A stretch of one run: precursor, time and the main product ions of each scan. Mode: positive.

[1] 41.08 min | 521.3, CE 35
[503.4, 99];[502.4, 477];[185.1, 45];[184.1, 999]

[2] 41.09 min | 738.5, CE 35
[598.5, 331];[597.5, 999]

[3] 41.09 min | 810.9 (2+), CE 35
[1165.6, 128];[1164.6, 183];[1065.5, 100];[788.2, 199];[737.5, 275];[736.6, 999];[722.7, 168];[680.6, 348];[679.9, 415];[666.6, 128]

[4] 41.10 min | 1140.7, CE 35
[1123.7, 70];[1122.7, 274];[1121.7, 406];[1084.8, 49];[1083.7, 214];[1082.7, 555];[1081.6, 999]

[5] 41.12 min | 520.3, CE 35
[503.4, 115];[502.4, 440];[185.1, 45];[184.1, 999]

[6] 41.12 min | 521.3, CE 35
[503.5, 134];[502.4, 493];[185.2, 58];[184.1, 999]

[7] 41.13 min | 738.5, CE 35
[598.5, 406];[597.5, 999];[595.5, 52]

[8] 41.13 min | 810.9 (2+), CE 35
[1165.7, 103];[1164.6, 147];[788.3, 135];[737.5, 125];[736.6, 999];[722.5, 166];[681.0, 163];[680.1, 555];[666.6, 126];[665.9, 121]

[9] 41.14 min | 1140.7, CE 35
[1123.8, 83];[1122.8, 198];[1121.8, 375];[1084.8, 61];[1083.7, 213];[1082.7, 564];[1081.7, 999]

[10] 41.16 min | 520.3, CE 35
[503.5, 125];[502.4, 459];[184.1, 999]

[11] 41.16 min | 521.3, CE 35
[503.5, 105];[502.4, 481];[185.2, 66];[184.1, 999]

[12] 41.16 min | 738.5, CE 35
[598.5, 338];[597.5, 999];[595.5, 47]

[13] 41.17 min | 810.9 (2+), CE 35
[1165.6, 126];[1164.6, 290];[1065.6, 137];[788.2, 262];[737.1, 790];[736.4, 999];[723.1, 178];[680.6, 482];[679.8, 496];[666.1, 214]

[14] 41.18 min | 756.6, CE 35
[738.3, 601];[736.9, 307];[719.7, 409];[645.5, 266];[643.4, 999];[625.9, 410];[615.5, 289];[613.6, 567];[611.6, 385];[597.7, 286]

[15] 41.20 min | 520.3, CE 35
[503.4, 102];[502.4, 468];[184.1, 999]

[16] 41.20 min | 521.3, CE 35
[503.4, 132];[502.4, 498];[184.1, 999]

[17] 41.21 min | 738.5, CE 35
[598.5, 299];[597.5, 999];[595.5, 82]

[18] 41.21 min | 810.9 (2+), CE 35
[1221.7, 160];[1165.6, 227];[1164.6, 337];[788.1, 272];[737.1, 812];[736.4, 958];[722.6, 223];[681.1, 200];[680.1, 999];[666.2, 325]

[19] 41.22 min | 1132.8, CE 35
[1101.5, 999];[1043.6, 44];[665.4, 43]

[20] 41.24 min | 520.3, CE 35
[503.4, 112];[502.4, 441];[185.2, 42];[184.1, 999]

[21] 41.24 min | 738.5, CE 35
[625.3, 41];[598.6, 350];[597.5, 999];[596.8, 107];[595.4, 67]

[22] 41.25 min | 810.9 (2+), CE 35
[1165.7, 126];[1164.6, 196];[1065.5, 95];[788.0, 109];[737.6, 215];[736.7, 999];[723.1, 110];[680.6, 388];[679.8, 390];[665.9, 116]

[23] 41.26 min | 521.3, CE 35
[503.5, 134];[502.4, 505];[185.2, 43];[184.1, 999]

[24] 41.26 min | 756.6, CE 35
[738.3, 440];[737.4, 571];[643.7, 950];[615.3, 313];[614.4, 460];[613.6, 999];[611.6, 378];[597.8, 299];[573.7, 385];[358.5, 378]

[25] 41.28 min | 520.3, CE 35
[503.4, 104];[502.4, 487];[185.2, 53];[184.1, 999]

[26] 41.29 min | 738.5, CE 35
[625.6, 43];[598.6, 400];[597.5, 999];[596.8, 124];[595.5, 102]

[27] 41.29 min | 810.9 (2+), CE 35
[1221.6, 92];[1165.7, 147];[1164.6, 207];[1065.6, 103];[788.2, 142];[737.7, 177];[736.7, 999];[722.7, 175];[680.1, 522];[666.0, 145]

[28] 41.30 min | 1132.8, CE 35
[1102.4, 45];[1101.5, 999];[1043.6, 43]

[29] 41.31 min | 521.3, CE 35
[503.5, 129];[502.4, 486];[185.1, 62];[184.1, 999]

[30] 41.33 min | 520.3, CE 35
[503.4, 148];[502.4, 442];[184.1, 999]

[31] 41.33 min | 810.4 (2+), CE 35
[1221.7, 106];[1165.6, 106];[1164.6, 199];[1065.6, 98];[788.2, 224];[737.6, 260];[736.6, 999];[722.7, 154];[680.1, 683];[665.9, 100]

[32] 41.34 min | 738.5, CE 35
[598.6, 336];[597.4, 999];[595.5, 63]

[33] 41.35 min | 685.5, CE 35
[574.4, 65];[573.5, 999];[572.7, 391];[571.6, 206];[545.6, 60];[317.4, 165]

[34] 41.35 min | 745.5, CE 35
[728.6, 131];[727.1, 388];[694.3, 127];[604.3, 84];[603.6, 123];[602.4, 713];[573.5, 999];[353.3, 89];[335.6, 119];[317.2, 118]

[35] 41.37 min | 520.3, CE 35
[503.3, 83];[502.4, 511];[184.1, 999]

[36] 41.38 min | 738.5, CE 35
[598.5, 363];[597.6, 999];[595.5, 64]

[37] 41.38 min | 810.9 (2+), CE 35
[1165.7, 174];[1164.6, 347];[788.2, 226];[737.2, 830];[736.4, 955];[722.6, 292];[681.2, 237];[680.1, 999];[667.1, 131];[666.2, 269]

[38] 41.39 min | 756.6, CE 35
[738.5, 348];[737.3, 686];[720.0, 382];[644.7, 508];[643.4, 638];[625.6, 353];[624.9, 632];[615.7, 486];[614.6, 355];[613.6, 999]

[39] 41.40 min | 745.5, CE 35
[727.5, 129];[725.7, 149];[709.4, 110];[694.1, 138];[605.1, 200];[603.5, 130];[602.7, 563];[573.5, 999];[335.2, 161];[317.4, 147]

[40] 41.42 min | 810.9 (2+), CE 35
[1164.6, 330];[788.7, 152];[788.0, 153];[737.1, 880];[736.4, 999];[723.1, 157];[722.5, 188];[681.1, 172];[680.1, 926];[666.2, 260]

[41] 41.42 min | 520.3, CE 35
[503.5, 102];[502.4, 560];[185.1, 50];[184.1, 999]

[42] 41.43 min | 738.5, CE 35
[598.5, 373];[597.6, 999];[597.0, 246];[595.4, 97]

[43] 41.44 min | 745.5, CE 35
[728.2, 149];[727.4, 401];[656.4, 124];[632.5, 124];[607.4, 172];[603.6, 499];[602.6, 973];[601.7, 207];[573.6, 999];[572.9, 200]

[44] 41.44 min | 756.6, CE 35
[738.5, 430];[736.9, 265];[720.4, 241];[702.1, 257];[644.5, 341];[643.5, 625];[625.7, 568];[615.7, 371];[613.6, 999];[553.5, 312]

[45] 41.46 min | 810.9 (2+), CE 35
[1165.6, 112];[1164.6, 230];[788.2, 156];[737.6, 210];[736.7, 999];[722.7, 152];[681.1, 104];[680.1, 694];[666.7, 115];[665.8, 129]

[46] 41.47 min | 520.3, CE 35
[503.4, 126];[502.4, 464];[185.2, 44];[184.1, 999]

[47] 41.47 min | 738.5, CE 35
[598.6, 333];[597.6, 999];[596.9, 137];[595.5, 144]

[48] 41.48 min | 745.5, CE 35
[727.5, 340];[726.9, 188];[725.3, 103];[694.0, 152];[688.3, 144];[605.6, 164];[603.9, 167];[602.3, 590];[600.5, 111];[573.6, 999]

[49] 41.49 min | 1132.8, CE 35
[1101.5, 999];[1043.4, 44];[665.3, 42]

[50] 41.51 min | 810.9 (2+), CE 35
[1165.7, 119];[1164.6, 174];[1065.6, 81];[788.3, 108];[737.6, 209];[736.7, 999];[722.6, 117];[681.1, 102];[680.1, 606];[666.0, 109]

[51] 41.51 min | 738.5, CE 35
[625.4, 62];[598.5, 324];[597.5, 999];[596.7, 149];[595.5, 157]

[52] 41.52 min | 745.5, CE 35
[727.4, 260];[726.3, 98];[694.1, 204];[632.4, 95];[607.4, 146];[605.6, 95];[603.6, 170];[602.8, 418];[602.1, 125];[573.6, 999]

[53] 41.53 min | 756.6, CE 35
[738.7, 399];[737.5, 422];[645.5, 410];[643.8, 841];[627.3, 362];[614.7, 831];[613.6, 999];[599.5, 429];[573.6, 402];[313.2, 393]

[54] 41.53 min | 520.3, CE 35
[503.5, 144];[502.5, 544];[185.1, 65];[184.2, 999]

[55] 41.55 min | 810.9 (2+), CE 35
[1165.6, 215];[1164.6, 230];[1065.6, 146];[788.6, 151];[737.1, 833];[736.5, 999];[722.7, 260];[680.6, 605];[679.8, 464];[666.0, 227]

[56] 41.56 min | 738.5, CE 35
[598.6, 347];[597.4, 999];[595.5, 155]

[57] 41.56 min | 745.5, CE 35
[728.5, 233];[727.0, 350];[694.3, 723];[656.6, 145];[605.5, 141];[603.7, 249];[602.7, 516];[601.9, 171];[573.5, 999];[335.4, 133]

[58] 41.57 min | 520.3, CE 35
[503.5, 169];[502.4, 639];[184.1, 999]

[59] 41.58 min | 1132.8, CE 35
[1101.5, 999]

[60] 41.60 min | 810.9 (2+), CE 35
[1221.7, 95];[1165.6, 140];[1164.6, 153];[788.0, 124];[737.7, 152];[736.7, 999];[722.7, 130];[681.1, 137];[680.1, 562];[665.9, 93]

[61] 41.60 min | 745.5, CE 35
[728.4, 80];[727.6, 145];[726.6, 156];[656.6, 120];[608.6, 108];[605.6, 81];[603.6, 123];[602.6, 365];[573.6, 999];[317.4, 208]

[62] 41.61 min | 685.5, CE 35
[574.6, 63];[573.5, 999];[572.7, 314];[571.6, 156];[545.5, 65];[317.4, 101]

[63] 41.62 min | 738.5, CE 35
[598.5, 346];[597.5, 999];[596.7, 148];[595.5, 231]

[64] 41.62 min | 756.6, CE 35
[738.4, 381];[737.5, 433];[721.4, 379];[719.4, 347];[645.5, 335];[626.6, 348];[615.1, 552];[614.4, 319];[613.6, 999];[600.5, 324]

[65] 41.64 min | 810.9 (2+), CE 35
[1165.6, 206];[1164.6, 300];[793.8, 168];[788.3, 344];[737.1, 921];[736.3, 999];[722.4, 200];[681.1, 179];[680.1, 974];[666.1, 311]

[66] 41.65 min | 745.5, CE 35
[727.3, 201];[679.4, 71];[604.6, 81];[603.5, 142];[602.5, 318];[601.5, 114];[600.5, 82];[573.6, 999];[335.3, 102];[317.2, 70]

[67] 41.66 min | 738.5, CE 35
[625.6, 67];[598.5, 332];[597.5, 999];[596.8, 180];[595.6, 238];[304.5, 47]

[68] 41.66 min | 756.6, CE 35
[738.3, 200];[737.4, 279];[720.6, 272];[644.4, 327];[643.1, 245];[627.7, 168];[626.9, 278];[614.4, 189];[613.5, 999];[600.9, 176]

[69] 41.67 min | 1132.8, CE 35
[1101.5, 999];[1100.8, 88]

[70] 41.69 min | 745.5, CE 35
[727.1, 362];[725.9, 96];[694.9, 100];[605.7, 176];[603.6, 122];[602.6, 294];[601.7, 79];[573.5, 999];[335.4, 85];[317.5, 74]

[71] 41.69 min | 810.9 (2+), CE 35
[1164.7, 203];[793.3, 133];[788.2, 212];[737.6, 259];[736.7, 999];[722.7, 145];[680.6, 351];[679.8, 425];[666.6, 116];[665.9, 114]

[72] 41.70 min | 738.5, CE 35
[625.5, 54];[598.6, 294];[597.6, 999];[596.7, 184];[595.5, 315]

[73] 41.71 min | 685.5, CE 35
[574.6, 41];[573.6, 999];[572.7, 288];[571.6, 83];[545.5, 98];[317.4, 81]

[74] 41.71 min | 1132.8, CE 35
[1101.5, 999]

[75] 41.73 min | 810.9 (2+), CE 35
[1221.7, 96];[1165.7, 130];[1164.7, 193];[788.0, 102];[737.5, 177];[736.7, 999];[722.7, 154];[681.1, 113];[680.1, 618];[666.2, 183]

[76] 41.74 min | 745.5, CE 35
[727.5, 337];[726.4, 146];[684.6, 134];[644.7, 121];[605.2, 352];[603.6, 149];[602.6, 599];[573.5, 999];[449.2, 128];[335.4, 214]

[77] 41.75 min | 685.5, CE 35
[574.6, 74];[573.5, 999];[572.7, 473];[571.5, 140];[545.5, 67];[317.4, 244]

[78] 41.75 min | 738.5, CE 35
[625.5, 71];[598.6, 363];[597.5, 999];[596.5, 189];[595.4, 410]

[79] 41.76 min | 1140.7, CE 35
[1123.7, 99];[1122.7, 215];[1121.7, 403];[1083.7, 251];[1082.7, 575];[1081.6, 999];[1053.6, 43];[1010.6, 48]

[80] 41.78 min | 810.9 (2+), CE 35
[1165.6, 120];[1164.7, 186];[1065.6, 76];[788.2, 157];[737.6, 174];[736.7, 999];[722.7, 137];[681.0, 148];[680.1, 629];[666.2, 168]

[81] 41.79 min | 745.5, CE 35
[728.5, 73];[727.3, 180];[726.5, 82];[694.1, 120];[647.2, 110];[605.4, 90];[603.7, 92];[602.6, 257];[573.6, 999];[317.4, 75]

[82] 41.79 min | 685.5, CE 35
[573.5, 999];[572.5, 204];[571.5, 118];[545.5, 62];[317.3, 122]

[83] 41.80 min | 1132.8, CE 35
[1101.5, 999]

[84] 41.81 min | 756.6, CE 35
[738.5, 194];[734.0, 184];[720.5, 162];[659.6, 157];[643.4, 526];[625.7, 435];[615.5, 283];[614.5, 262];[613.6, 999];[554.4, 212]

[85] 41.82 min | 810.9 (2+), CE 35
[1165.6, 209];[1164.6, 354];[793.3, 170];[788.3, 246];[737.1, 999];[736.3, 896];[722.7, 272];[681.0, 220];[680.1, 963];[666.2, 320]

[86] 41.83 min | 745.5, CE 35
[727.3, 237];[726.5, 112];[725.7, 91];[647.7, 128];[619.4, 89];[605.6, 120];[603.5, 169];[602.5, 491];[573.4, 999];[317.4, 88]

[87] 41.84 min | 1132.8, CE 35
[1101.4, 999];[665.5, 47]

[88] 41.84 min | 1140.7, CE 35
[1123.6, 71];[1122.7, 208];[1121.7, 430];[1084.7, 45];[1083.7, 226];[1082.7, 570];[1081.7, 999]

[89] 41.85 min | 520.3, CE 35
[503.5, 226];[502.4, 999];[184.1, 757]

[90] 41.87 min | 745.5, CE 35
[728.6, 63];[727.4, 147];[726.6, 268];[694.1, 124];[605.5, 131];[603.6, 118];[602.7, 270];[601.5, 94];[573.6, 999];[335.4, 125]

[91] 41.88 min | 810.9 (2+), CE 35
[1165.5, 115];[1164.6, 162];[788.2, 152];[737.6, 247];[736.7, 999];[722.7, 198];[681.1, 142];[680.1, 657];[666.6, 114];[665.9, 114]

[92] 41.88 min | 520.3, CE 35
[503.4, 209];[502.4, 999];[184.2, 533]

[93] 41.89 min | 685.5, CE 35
[574.6, 41];[573.4, 999];[572.4, 233];[571.5, 130];[545.7, 77];[317.4, 150]

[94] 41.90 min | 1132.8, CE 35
[1101.5, 999]

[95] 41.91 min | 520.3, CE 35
[503.4, 350];[502.4, 999];[184.1, 621]

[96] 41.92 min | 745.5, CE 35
[728.4, 87];[727.3, 178];[694.2, 168];[605.6, 109];[604.8, 88];[603.7, 86];[602.6, 350];[573.6, 999];[572.9, 125];[335.3, 112]

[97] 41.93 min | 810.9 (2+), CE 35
[1165.6, 99];[1164.6, 188];[788.7, 87];[788.0, 107];[737.6, 141];[736.7, 999];[722.7, 121];[680.6, 407];[679.9, 357];[666.2, 198]

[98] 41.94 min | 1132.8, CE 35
[1101.5, 999]

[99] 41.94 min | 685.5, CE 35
[668.4, 55];[574.5, 73];[573.5, 999];[572.6, 237];[571.6, 97];[545.4, 57];[317.3, 52]

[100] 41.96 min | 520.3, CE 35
[503.4, 245];[502.4, 999];[184.1, 508]

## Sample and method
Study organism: Glycine max
Acquired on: LTQ-FT (Thermo Fisher Scientific)
Run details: organism: Glycine max; cultivar: Koitozairai; tissue: green seed
Dataset: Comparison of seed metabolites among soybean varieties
